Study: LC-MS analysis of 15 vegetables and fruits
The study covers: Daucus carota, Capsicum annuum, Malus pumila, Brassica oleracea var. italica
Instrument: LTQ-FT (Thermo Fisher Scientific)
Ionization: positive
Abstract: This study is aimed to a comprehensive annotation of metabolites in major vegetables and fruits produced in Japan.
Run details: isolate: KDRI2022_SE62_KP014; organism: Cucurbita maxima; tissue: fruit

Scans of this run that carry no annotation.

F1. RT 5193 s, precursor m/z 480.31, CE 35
462.17: 100
437.11: 1
419.24: 7
418.61: 1
339.31: 72
308.36: 2
265.24: 2

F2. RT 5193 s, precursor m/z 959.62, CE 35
941.18: 54
913.03: 23
910.68: 33
898.26: 17
885.01: 21
865.80: 21
804.12: 40
704.20: 12
666.86: 27
647.80: 10
572.01: 6
567.45: 20
499.32: 10
480.52: 17
479.74: 13
462.10: 17
410.46: 19
339.40: 100
313.16: 9

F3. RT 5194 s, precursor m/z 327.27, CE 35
311.21: 1
310.15: 100
300.23: 2
297.18: 2
292.27: 5
283.12: 1
282.24: 4
250.14: 8
249.27: 2
242.08: 1
228.22: 4
227.05: 3
214.08: 5
212.98: 2
197.07: 2
186.10: 2
157.79: 2
155.95: 2
155.04: 2
142.93: 2
131.94: 2
129.79: 3
128.69: 4
111.05: 3
108.82: 2
97.85: 3
96.82: 1
94.88: 2

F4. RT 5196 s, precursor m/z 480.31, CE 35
462.13: 100
419.21: 8
339.36: 85
308.37: 2

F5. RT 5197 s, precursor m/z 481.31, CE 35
463.31: 100
462.40: 26
423.19: 1
419.89: 9
340.28: 65
339.29: 23
309.27: 2
266.09: 1

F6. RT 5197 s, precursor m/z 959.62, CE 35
941.38: 16
940.70: 11
940.00: 10
923.31: 7
917.66: 23
898.43: 14
746.73: 5
715.36: 17
695.22: 7
681.75: 26
480.07: 100
475.75: 16
462.31: 8
457.32: 7
339.30: 26
325.09: 12

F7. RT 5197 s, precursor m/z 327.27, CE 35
310.22: 100
292.14: 4
282.25: 6
279.27: 2
268.03: 1
250.30: 6
249.61: 4
228.18: 4
226.66: 2
214.02: 7
212.85: 5
199.10: 1
186.04: 1
184.18: 2
183.08: 2
170.07: 2
168.81: 2
157.99: 2
155.97: 1
155.07: 2
144.15: 3
142.91: 3
129.89: 2
129.02: 3
125.02: 2
124.12: 1
123.01: 2
110.95: 2

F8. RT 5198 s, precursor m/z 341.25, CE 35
325.25: 100
307.19: 9
301.23: 3
297.26: 2
294.09: 2
269.17: 3
263.22: 6
249.29: 2
247.07: 4
221.14: 11
209.15: 3
207.08: 2
203.04: 3
197.13: 2
189.00: 3
187.02: 2
184.94: 2
174.97: 2
169.02: 2
165.07: 2
163.03: 3
147.12: 2
144.96: 2
134.98: 2
130.89: 2
122.99: 2
120.90: 2
108.99: 2

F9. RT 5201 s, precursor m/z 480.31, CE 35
462.18: 100
419.10: 7
339.31: 77
308.41: 2
265.16: 1

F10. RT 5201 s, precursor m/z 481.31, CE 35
463.30: 100
462.38: 22
420.11: 7
419.19: 3
340.29: 70
339.31: 22
309.25: 2

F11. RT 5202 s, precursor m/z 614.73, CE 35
597.16: 100
596.29: 74
579.19: 37
576.34: 18
572.64: 14
568.21: 38
561.19: 11
557.57: 11
550.76: 12
547.20: 37
531.25: 14
501.21: 16
479.38: 17
457.11: 37
454.99: 13
452.27: 14
443.62: 19
406.44: 17
400.22: 19
335.30: 11
323.20: 10
309.14: 17
308.44: 13
307.33: 46
285.35: 14
283.65: 14
261.98: 10
231.27: 18

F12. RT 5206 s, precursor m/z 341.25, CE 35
323.20: 100
313.27: 2
305.28: 5
299.28: 3
259.06: 1
247.19: 10
245.03: 3
223.22: 1
205.15: 1
187.00: 2
183.02: 2
172.99: 2
168.97: 2
158.96: 1
156.95: 2
151.01: 1
149.08: 2
147.02: 1
142.87: 2
135.06: 5
123.08: 1
120.88: 6
109.05: 2
106.93: 2

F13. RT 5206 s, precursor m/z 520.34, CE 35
503.11: 3
502.38: 100
485.38: 2
483.02: 1
475.60: 3
462.42: 3
461.39: 2
455.61: 1
429.92: 1
325.21: 1
215.21: 1
184.06: 43
157.12: 1
149.87: 1

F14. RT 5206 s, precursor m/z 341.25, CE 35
325.19: 100
307.25: 6
301.12: 4
287.02: 4
283.11: 2
269.11: 4
265.28: 2
263.25: 5
255.19: 2
249.07: 2
247.05: 4
240.89: 2
226.96: 2
223.02: 2
221.10: 12
209.21: 2
205.05: 2
187.21: 2
175.10: 2
165.07: 2
162.96: 5
161.03: 2
144.97: 3
134.95: 2
123.01: 4
110.95: 1
109.06: 2
106.83: 1

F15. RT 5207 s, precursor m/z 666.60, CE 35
656.99: 56
650.06: 29
649.18: 64
648.38: 29
646.14: 45
635.15: 22
630.36: 48
620.92: 17
619.70: 45
610.60: 100
609.95: 19
579.32: 21
576.36: 81
554.45: 51
548.12: 23
545.03: 20
538.91: 21
535.71: 25
504.11: 14
497.76: 14
442.97: 32
438.56: 22
411.21: 15
393.13: 38
356.05: 17
314.03: 19
247.16: 14
221.11: 14

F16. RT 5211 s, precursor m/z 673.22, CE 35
654.57: 100
634.95: 14
627.46: 13
619.33: 12
615.58: 26
614.42: 10
613.24: 14
598.40: 29
554.23: 19
540.74: 18
532.05: 14
527.50: 10
519.56: 10
515.28: 12
509.05: 9
500.50: 11
491.32: 20
481.11: 14
464.12: 14
457.28: 17
453.44: 11
425.44: 40
418.67: 17
406.92: 13
368.45: 12
346.01: 17
341.58: 13
317.11: 10

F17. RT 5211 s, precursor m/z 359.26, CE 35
343.10: 1
341.27: 100
339.19: 2
330.71: 2
328.96: 2
328.16: 3
323.23: 4
315.74: 1
314.29: 2
303.17: 2
301.33: 2
299.09: 5
275.23: 2
265.26: 6
263.13: 1
254.91: 3
253.35: 3
251.15: 14
247.36: 10
233.18: 2
191.13: 4
189.09: 1
176.81: 2
148.99: 3
136.99: 1
135.13: 5
133.17: 3
108.99: 2

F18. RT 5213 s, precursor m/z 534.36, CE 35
519.14: 12
516.34: 85
494.74: 11
491.41: 12
489.10: 12
477.10: 10
476.15: 20
473.31: 23
467.47: 14
415.46: 9
411.10: 9
403.02: 19
400.99: 10
363.25: 9
355.19: 100
337.25: 26
284.31: 12
282.41: 17
280.38: 10
245.14: 21
239.13: 11
236.94: 12
231.08: 12
227.34: 13
225.00: 10
183.98: 28
177.19: 16
150.86: 20

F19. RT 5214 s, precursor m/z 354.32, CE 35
336.13: 13
331.06: 40
313.19: 100
295.03: 11
262.31: 1
128.96: 2

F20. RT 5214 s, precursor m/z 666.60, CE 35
635.28: 63
634.39: 100
632.28: 26
630.53: 40
624.46: 50
610.38: 70
603.47: 32
599.43: 51
595.22: 28
592.95: 41
590.88: 50
589.42: 26
579.56: 56
572.35: 67
554.28: 76
499.54: 34
495.27: 72
493.16: 82
465.47: 55
406.31: 58
386.32: 28
351.33: 29
349.21: 44
331.04: 32
323.52: 28
300.98: 28
279.29: 38
196.21: 30

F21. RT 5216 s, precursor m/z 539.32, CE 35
522.32: 15
521.32: 100
515.79: 8
495.23: 10
493.51: 10
490.37: 10
485.57: 13
477.26: 6
439.05: 11
437.35: 6
431.18: 9
429.40: 12
409.55: 7
381.23: 8
379.17: 9
377.32: 59
331.11: 6
330.01: 5
324.73: 11
317.07: 5
311.18: 13
300.25: 6
272.79: 11
269.15: 11
267.39: 6
237.13: 7
184.75: 9
182.96: 5

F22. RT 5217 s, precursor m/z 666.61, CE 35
657.50: 43
648.31: 35
632.24: 43
630.13: 23
620.21: 30
610.60: 28
609.40: 68
597.28: 29
573.98: 100
564.51: 30
562.74: 38
560.19: 40
554.18: 29
547.37: 61
531.45: 19
479.50: 23
473.46: 34
463.34: 17
452.29: 63
413.27: 32
404.15: 24
353.38: 36
339.27: 36
328.83: 16
315.23: 19
311.22: 26
297.23: 23
255.94: 37

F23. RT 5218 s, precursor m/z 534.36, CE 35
517.08: 45
515.96: 50
504.12: 7
503.39: 14
499.08: 32
489.54: 10
488.24: 10
481.21: 14
475.80: 9
473.29: 15
470.26: 8
461.45: 10
453.26: 7
449.29: 8
437.36: 6
355.22: 100
345.21: 8
337.26: 51
334.35: 9
309.43: 7
295.40: 7
284.62: 7
282.79: 16
263.51: 10
262.90: 14
245.10: 14
234.96: 7
183.22: 8

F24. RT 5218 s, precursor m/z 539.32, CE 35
523.36: 10
522.31: 10
521.43: 88
502.89: 27
481.38: 27
453.43: 9
451.01: 7
447.36: 39
441.05: 19
435.58: 9
434.96: 7
419.46: 14
391.31: 12
387.21: 11
383.16: 8
377.15: 100
368.83: 8
367.08: 18
363.22: 15
353.38: 10
344.14: 9
343.10: 9
331.24: 11
281.22: 8
267.48: 7
258.98: 26
184.91: 40
166.04: 14

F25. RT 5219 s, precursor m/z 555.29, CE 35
555.14: 20
538.07: 23
537.32: 100
531.63: 18
522.25: 25
519.77: 46
516.24: 24
511.38: 31
510.53: 24
505.55: 21
497.39: 22
495.17: 57
491.31: 21
487.29: 20
467.42: 21
461.88: 20
459.51: 27
455.31: 36
441.31: 28
439.20: 43
407.26: 25
383.23: 30
367.22: 81
353.23: 23
324.33: 20
313.26: 22
311.20: 18
227.10: 48

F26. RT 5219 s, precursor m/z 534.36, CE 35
534.73: 28
518.30: 23
517.37: 100
507.28: 12
506.13: 12
499.77: 19
491.35: 9
490.17: 14
489.16: 13
487.64: 6
485.47: 11
476.93: 17
475.40: 9
453.78: 7
447.22: 7
441.49: 9
423.20: 11
393.43: 7
373.20: 8
361.30: 14
355.99: 49
338.78: 9
325.84: 18
296.30: 13
295.31: 7
263.69: 10
261.36: 12
240.12: 11

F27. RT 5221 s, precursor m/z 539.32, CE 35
522.26: 14
521.25: 100
519.13: 8
503.24: 11
495.08: 9
485.53: 13
480.99: 7
478.41: 5
477.38: 8
453.38: 7
447.49: 31
435.66: 9
422.92: 10
379.25: 14
378.49: 7
377.27: 81
375.22: 5
351.33: 8
347.31: 7
335.41: 6
329.45: 6
323.41: 9
308.92: 6
281.52: 7
275.12: 6
267.12: 5
259.02: 38
185.02: 34

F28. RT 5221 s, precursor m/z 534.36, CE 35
518.34: 16
517.46: 81
503.10: 9
500.21: 50
490.74: 14
489.74: 6
473.48: 14
465.39: 6
462.49: 7
454.02: 13
427.07: 8
419.39: 11
409.12: 7
405.08: 11
355.96: 100
349.32: 7
343.24: 6
338.27: 30
337.35: 10
307.52: 6
284.26: 41
282.31: 13
266.26: 5
264.35: 9
263.30: 9
211.19: 11
195.14: 7
184.99: 8

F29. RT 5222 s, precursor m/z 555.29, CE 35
537.36: 100
536.50: 93
511.17: 10
508.82: 17
505.64: 7
497.71: 7
493.48: 13
483.31: 9
480.70: 7
463.44: 17
456.59: 13
436.18: 12
395.05: 9
393.42: 6
379.04: 20
369.65: 14
367.13: 27
335.27: 8
327.14: 9
309.38: 17
301.48: 12
292.89: 9
276.73: 10
275.00: 13
264.87: 15
225.21: 12
211.10: 8
172.86: 8

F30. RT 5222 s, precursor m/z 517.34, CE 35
503.22: 7
500.13: 6
499.20: 100
489.59: 29
481.26: 17
473.24: 9
471.27: 6
468.05: 9
459.27: 18
430.27: 10
425.29: 17
409.50: 6
407.36: 6
385.19: 8
380.97: 5
373.01: 30
337.49: 7
325.25: 6
311.35: 6
296.31: 9
275.08: 6
253.08: 33
251.24: 27
237.34: 19
235.16: 8
233.10: 8
207.33: 14
171.27: 11

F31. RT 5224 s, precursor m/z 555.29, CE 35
538.33: 43
537.36: 100
536.44: 58
527.13: 16
523.33: 32
518.52: 20
509.45: 21
508.57: 18
505.03: 25
499.28: 14
495.73: 39
492.60: 17
491.21: 24
474.32: 35
463.38: 20
446.21: 13
431.17: 36
393.36: 23
387.05: 19
378.73: 37
366.89: 15
327.26: 23
319.28: 43
293.07: 13
275.22: 13
273.69: 21
239.05: 14
195.87: 26

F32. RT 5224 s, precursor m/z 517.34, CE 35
503.05: 6
499.78: 5
499.16: 100
494.18: 7
476.04: 4
472.13: 7
459.34: 13
452.98: 11
443.32: 5
435.74: 11
433.19: 12
427.29: 7
418.10: 11
383.24: 5
368.89: 5
355.24: 33
344.11: 10
328.89: 6
324.25: 10
318.11: 5
289.21: 5
286.81: 6
279.24: 8
275.40: 4
268.77: 13
253.06: 53
237.31: 4
146.88: 4

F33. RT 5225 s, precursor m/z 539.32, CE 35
523.34: 24
522.58: 100
521.92: 66
504.87: 16
498.33: 18
495.95: 23
491.23: 45
466.48: 28
448.43: 25
447.22: 18
440.33: 15
432.55: 34
413.32: 36
388.38: 22
386.95: 17
379.52: 21
378.29: 75
377.30: 56
359.22: 15
344.33: 14
333.37: 21
282.22: 17
270.42: 30
258.97: 29
243.27: 19
209.11: 18
205.39: 23
185.07: 16

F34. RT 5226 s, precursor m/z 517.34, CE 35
503.12: 32
499.41: 100
498.68: 63
481.30: 23
463.29: 15
445.37: 32
435.30: 15
433.30: 29
432.16: 17
427.35: 16
415.17: 19
406.94: 16
398.99: 19
384.23: 16
373.09: 34
369.07: 17
316.48: 15
301.23: 23
296.26: 19
264.46: 19
254.25: 39
251.12: 15
236.49: 30
235.38: 21
209.01: 14
197.06: 23
192.99: 29
149.06: 16

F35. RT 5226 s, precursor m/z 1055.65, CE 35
947.66: 27
928.56: 31
906.63: 42
893.76: 24
867.17: 22
847.53: 95
787.43: 100
735.13: 21
725.18: 36
361.26: 71

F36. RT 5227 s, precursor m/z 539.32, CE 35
530.36: 13
523.53: 12
522.66: 100
521.76: 68
509.13: 11
504.46: 18
503.50: 10
499.21: 31
498.25: 9
477.33: 8
476.50: 12
466.49: 11
448.35: 32
444.39: 13
436.99: 12
424.48: 8
400.03: 18
380.66: 12
378.27: 44
377.33: 47
357.11: 11
354.32: 9
328.30: 12
301.21: 9
260.09: 14
258.91: 22
185.87: 10
185.00: 37

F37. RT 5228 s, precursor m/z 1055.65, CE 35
1038.56: 46
1019.12: 71
963.23: 68
909.65: 41
815.25: 46
792.96: 100
787.52: 14
553.39: 68
465.33: 58
317.25: 67

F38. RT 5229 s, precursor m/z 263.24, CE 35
245.25: 100
217.15: 2
203.17: 2
189.06: 5
181.16: 2
179.07: 3
177.03: 2
175.14: 10
165.08: 9
163.11: 10
161.08: 6
155.09: 3
151.05: 5
149.06: 8
147.03: 4
136.95: 6
135.02: 8
133.04: 4
123.05: 6
120.97: 9
118.92: 1
108.97: 9
106.93: 2
104.98: 2
96.93: 2
94.85: 8
92.99: 3
80.85: 7

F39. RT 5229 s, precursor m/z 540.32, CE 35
531.87: 18
523.32: 29
522.31: 100
521.63: 17
520.89: 10
509.05: 15
484.29: 11
483.15: 11
480.26: 9
468.59: 11
466.11: 35
462.60: 12
449.39: 11
448.47: 83
447.18: 18
430.48: 29
382.96: 10
378.35: 97
377.15: 27
351.31: 13
323.51: 10
306.29: 10
273.00: 10
259.06: 37
235.96: 9
186.03: 24
184.96: 36
168.89: 9

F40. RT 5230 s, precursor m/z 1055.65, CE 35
995.21: 100
992.29: 31
968.55: 69
931.95: 68
880.97: 67
726.29: 34
697.85: 53
529.35: 27

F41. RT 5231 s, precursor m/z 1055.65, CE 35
1037.90: 49
1019.21: 24
1009.60: 11
865.64: 100
773.55: 22
596.41: 12
538.07: 60
489.31: 50
377.20: 57

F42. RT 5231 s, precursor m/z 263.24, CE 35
245.15: 100
217.17: 2
203.17: 2
189.13: 6
179.04: 1
177.12: 2
175.11: 9
164.99: 7
163.10: 9
161.10: 8
154.95: 3
150.96: 4
149.05: 12
147.01: 3
141.06: 2
137.07: 6
134.97: 10
132.96: 4
122.93: 8
120.97: 8
119.04: 2
109.02: 9
106.89: 2
96.89: 2
94.96: 7
92.94: 2
80.92: 7
78.88: 2

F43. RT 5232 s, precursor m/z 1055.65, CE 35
1055.86: 19
1011.97: 22
924.08: 16
699.14: 19
660.42: 100
630.61: 37
593.36: 34
540.21: 42
426.94: 26

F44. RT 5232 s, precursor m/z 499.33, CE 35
481.21: 81
463.41: 36
445.40: 45
439.45: 5
425.26: 5
421.22: 8
407.26: 14
391.57: 5
389.44: 10
371.27: 30
365.35: 6
359.32: 5
353.28: 12
347.12: 7
343.44: 7
337.33: 100
335.18: 8
329.43: 5
319.30: 6
303.19: 6
301.25: 6
279.11: 6
263.36: 7
261.27: 7
253.41: 5
245.14: 17
201.16: 5
183.04: 7

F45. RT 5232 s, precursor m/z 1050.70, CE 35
976.00: 70
962.34: 65
923.03: 22
786.75: 83
774.31: 100
516.43: 48
495.83: 24
460.40: 33
414.79: 35

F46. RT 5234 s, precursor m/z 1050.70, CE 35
1032.39: 46
821.10: 35
773.07: 100
770.14: 48
759.61: 14
704.53: 10
513.03: 17

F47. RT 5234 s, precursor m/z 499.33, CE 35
481.25: 65
463.26: 19
445.33: 32
433.18: 9
427.32: 7
421.34: 8
407.26: 6
389.22: 12
371.32: 17
353.36: 16
347.20: 5
343.37: 7
337.31: 100
335.39: 5
329.48: 5
317.32: 6
305.33: 7
291.32: 4
278.11: 6
263.10: 19
261.06: 6
255.32: 5
246.91: 4
245.19: 5
211.16: 4
201.03: 6
191.14: 5
183.10: 6

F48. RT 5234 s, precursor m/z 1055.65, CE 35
1037.96: 100
1010.63: 75
813.54: 19
357.21: 35

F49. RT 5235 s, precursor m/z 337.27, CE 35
319.24: 40
301.20: 8
263.15: 100
261.18: 6
245.17: 80
243.16: 5
207.18: 5
193.02: 4
189.13: 18
181.12: 6
179.05: 6
175.10: 16
171.03: 6
165.01: 8
163.14: 24
161.08: 13
151.03: 5
149.08: 22
147.11: 16
137.01: 6
134.97: 18
132.97: 12
123.02: 13
120.98: 19
118.96: 14
108.93: 15
106.97: 7
104.97: 5

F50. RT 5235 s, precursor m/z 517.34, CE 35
501.14: 5
500.32: 100
496.21: 7
490.16: 3
487.25: 50
484.28: 5
472.49: 4
459.46: 10
455.97: 6
441.14: 5
437.23: 4
431.23: 22
427.60: 4
375.26: 3
373.31: 5
355.28: 5
338.45: 3
312.46: 7
309.43: 6
298.07: 4
291.02: 7
285.03: 7
261.42: 8
258.19: 4
237.16: 4
195.08: 10
183.96: 40
157.89: 3

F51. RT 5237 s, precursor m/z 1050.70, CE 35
553.39: 100
